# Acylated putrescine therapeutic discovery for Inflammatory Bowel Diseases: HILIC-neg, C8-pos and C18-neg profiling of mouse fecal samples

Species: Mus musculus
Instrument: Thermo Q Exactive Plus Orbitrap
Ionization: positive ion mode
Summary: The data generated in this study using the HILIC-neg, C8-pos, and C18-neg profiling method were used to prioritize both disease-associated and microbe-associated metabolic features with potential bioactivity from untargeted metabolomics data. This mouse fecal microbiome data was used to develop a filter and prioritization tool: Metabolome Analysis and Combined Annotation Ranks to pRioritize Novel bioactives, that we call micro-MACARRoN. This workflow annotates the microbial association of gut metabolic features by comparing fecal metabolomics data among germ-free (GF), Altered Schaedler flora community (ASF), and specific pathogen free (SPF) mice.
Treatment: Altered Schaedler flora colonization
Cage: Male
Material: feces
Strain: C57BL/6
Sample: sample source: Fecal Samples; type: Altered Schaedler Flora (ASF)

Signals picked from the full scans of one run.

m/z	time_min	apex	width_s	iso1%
432.309	4.31	2.4e5	5	-
528.373	4.31	1.1e6	5	-
403.232	4.31	4.5e5	5	22
483.307	4.31	2.8e5	6	37
862.608	4.32	5.4e5	5	48
310.310	4.32	3.1e5	9	22
280.235	4.32	1.1e6	5	-
356.287	4.32	3.5e5	6	-
374.343	4.32	3.5e5	7	30
334.271	4.32	2.9e5	6	-
506.360	4.32	1.3e6	5	58
319.224	4.32	1.2e6	6	23
287.221	4.32	1.2e6	5	18
390.320	4.32	1.1e6	6	23
462.334	4.32	1.1e6	4	48
550.386	4.32	1.1e6	5	68
396.279	4.32	1.0e6	6	-
284.330	4.32	1.0e6	3	22
237.221	4.32	9.8e5	5	-
572.399	4.32	8.2e5	5	62
374.362	4.32	5.1e5	3	24
594.412	4.32	4.9e5	4	63
309.203	4.32	3.6e5	5	18
318.263	4.32	3.1e5	5	-
484.347	4.33	1.4e6	5	52
431.808	4.33	4.5e5	5	23
528.875	4.33	7.3e5	4	35
386.326	4.33	3.8e5	6	33
419.242	4.34	3.7e5	4	31
441.323	4.34	3.5e5	5	-
312.289	4.34	2.7e5	6	-
404.336	4.34	3.9e5	6	-
624.911	4.35	2.3e5	4	24
328.266	4.35	5.6e5	18	-
368.258	4.36	3.9e5	17	-
468.307	4.36	3.1e5	3	-
372.346	4.37	1.1e6	17	28
501.354	4.37	1.0e6	7	31
529.456	4.37	3.6e5	4	-
417.295	4.38	3.5e5	4	28
363.336	4.38	2.5e5	3	31
299.221	4.39	4.4e5	9	-
497.322	4.39	4.1e5	3	32
498.344	4.39	3.4e5	5	50
535.353	4.40	1.3e6	4	31
514.373	4.40	3.9e5	8	-
599.571	4.40	2.4e5	2	43
451.388	4.40	4.0e5	3	30
338.245	4.41	7.8e5	4	-
297.082	4.41	3.5e5	7	-
328.320	4.41	2.9e5	6	-
326.377	4.41	2.5e5	3	26
453.296	4.43	6.1e5	3	26
518.323	4.43	5.9e5	4	29
346.331	4.43	5.2e5	6	21
370.331	4.44	6.0e5	13	25
357.299	4.44	4.0e5	5	25
631.919	4.44	3.2e5	4	67
261.242	4.44	3.1e5	6	-
392.313	4.45	7.8e5	14	24
328.283	4.45	3.0e5	4	21
413.348	4.45	2.9e5	4	-
402.357	4.46	4.6e5	4	-
623.432	4.46	4.5e5	5	65
389.111	4.46	3.5e5	6	33
601.420	4.46	7.2e5	5	64
404.337	4.46	2.8e5	7	-
579.407	4.47	1.1e6	5	60
263.236	4.47	1.1e6	6	18
316.284	4.47	8.3e5	6	26
245.226	4.47	2.3e5	6	-
535.381	4.47	1.4e6	5	57
513.369	4.47	1.4e6	9	56
557.394	4.47	1.2e6	5	71
294.240	4.47	3.9e5	6	-
580.410	4.47	3.0e5	5	-
920.650	4.47	2.4e5	6	58
491.355	4.48	1.0e6	5	54
344.351	4.48	8.0e5	10	26
272.258	4.48	7.5e5	7	17
653.933	4.48	3.0e5	4	70
434.362	4.49	4.8e5	3	34
306.276	4.50	8.7e5	4	-
410.323	4.50	3.8e5	3	-
429.297	4.50	2.8e5	6	30
494.323	4.51	6.1e5	5	29
348.287	4.51	3.6e5	8	25
331.223	4.52	6.6e5	6	-
227.127	4.52	3.9e5	6	-
409.330	4.52	3.0e5	5	19
349.180	4.52	5.5e5	7	19
252.045	4.52	2.4e5	13	-
431.312	4.53	5.0e5	6	30
398.297	4.53	4.9e5	7	14
371.162	4.53	4.2e5	7	23
441.320	4.53	5.2e5	7	30
409.270	4.53	3.1e5	4	29
394.328	4.54	1.4e6	8	24
237.163	4.54	4.3e5	5	21
237.074	4.54	9.0e5	53	-
312.325	4.55	1.4e6	7	25
368.315	4.56	6.4e5	7	23
390.297	4.56	5.5e5	7	24
637.427	4.56	2.5e5	6	82
616.443	4.56	2.4e5	5	30
330.299	4.57	9.5e5	5	19
449.153	4.57	5.2e5	14	25
527.366	4.57	3.2e5	6	30
419.276	4.57	3.1e5	7	31
326.304	4.57	2.8e5	8	25
766.529	4.57	2.4e5	4	51
336.286	4.57	1.2e6	6	-
678.477	4.57	6.9e5	9	45
722.503	4.57	4.3e5	9	42
314.304	4.57	9.1e5	7	23
635.455	4.57	5.6e5	9	24
238.067	4.57	4.0e5	52	-
337.290	4.58	3.0e5	4	-
363.288	4.58	2.6e5	8	26
497.359	4.60	8.4e5	4	-
288.921	4.60	2.7e5	66	-
482.323	4.60	5.7e5	4	24
660.940	4.60	3.7e5	5	75
309.239	4.60	2.9e5	8	-
608.930	4.61	6.2e5	6	-
422.323	4.61	2.5e5	9	-
652.453	4.61	4.1e5	5	75
251.046	4.62	1.4e6	6	11
630.441	4.62	7.9e5	5	65
439.364	4.62	6.8e5	3	27
608.428	4.63	1.0e6	5	28
587.418	4.63	2.7e5	6	40
586.415	4.64	1.3e6	5	57
346.331	4.64	8.9e5	3	20
573.302	4.64	5.6e5	3	26
520.375	4.64	8.8e5	6	-
555.292	4.64	7.1e5	4	27
542.389	4.65	1.3e6	6	57
498.363	4.65	1.2e6	9	60
683.455	4.65	3.6e5	4	21
409.342	4.65	2.7e5	4	27
379.283	4.65	2.5e5	4	-
295.226	4.65	3.0e5	5	26
437.373	4.65	2.4e5	6	-
391.223	4.66	5.6e5	6	-
520.877	4.66	5.2e5	6	38
401.246	4.66	3.5e5	5	-
385.313	4.66	2.8e5	5	-
314.268	4.66	2.6e5	4	-
443.315	4.66	2.5e5	4	-
261.221	4.66	1.2e6	4	18
427.320	4.66	8.6e5	5	35
269.247	4.66	5.6e5	8	-
396.290	4.66	4.2e5	4	-
682.953	4.66	3.5e5	6	43
384.259	4.66	3.4e5	6	-
336.260	4.66	2.6e5	3	-
462.356	4.67	5.8e5	4	31
455.192	4.67	3.0e5	5	-
365.246	4.67	2.6e5	5	-
229.216	4.67	7.8e5	3	15
243.231	4.67	2.5e5	4	-
410.306	4.67	2.5e5	4	-
335.257	4.68	1.0e6	3	-
384.310	4.68	9.7e5	8	-
685.480	4.68	5.2e5	2	36
359.294	4.68	4.1e5	4	-
653.475	4.68	3.7e5	3	36
680.525	4.68	2.9e5	2	35
634.471	4.68	2.7e5	2	-
635.465	4.68	1.3e6	2	33
360.290	4.68	1.2e6	4	22
351.230	4.68	7.5e5	5	18
630.510	4.68	7.2e5	2	41
387.204	4.68	5.4e5	4	24
671.536	4.68	4.6e5	3	44
452.283	4.68	3.9e5	3	21
345.279	4.68	3.6e5	4	-
329.249	4.68	3.0e5	3	-
401.220	4.68	2.9e5	4	-
644.525	4.68	2.7e5	2	33
343.264	4.68	2.4e5	3	-
393.221	4.69	4.3e5	4	18
539.319	4.69	8.2e5	7	-
271.205	4.69	4.4e5	5	23
578.398	4.69	3.0e5	6	27
457.238	4.69	2.5e5	4	43
273.220	4.69	2.3e5	5	-
332.315	4.69	3.2e5	5	-
247.241	4.69	3.0e5	4	-
422.310	4.69	2.3e5	7	-
512.414	4.70	1.2e6	9	31
350.302	4.70	3.7e5	5	23
318.299	4.70	1.0e6	4	20
478.292	4.70	9.1e5	3	25
275.257	4.70	7.9e5	6	21
328.320	4.70	6.8e5	4	30
427.266	4.70	3.8e5	9	-
379.237	4.70	3.2e5	6	-
645.464	4.71	3.1e5	5	-
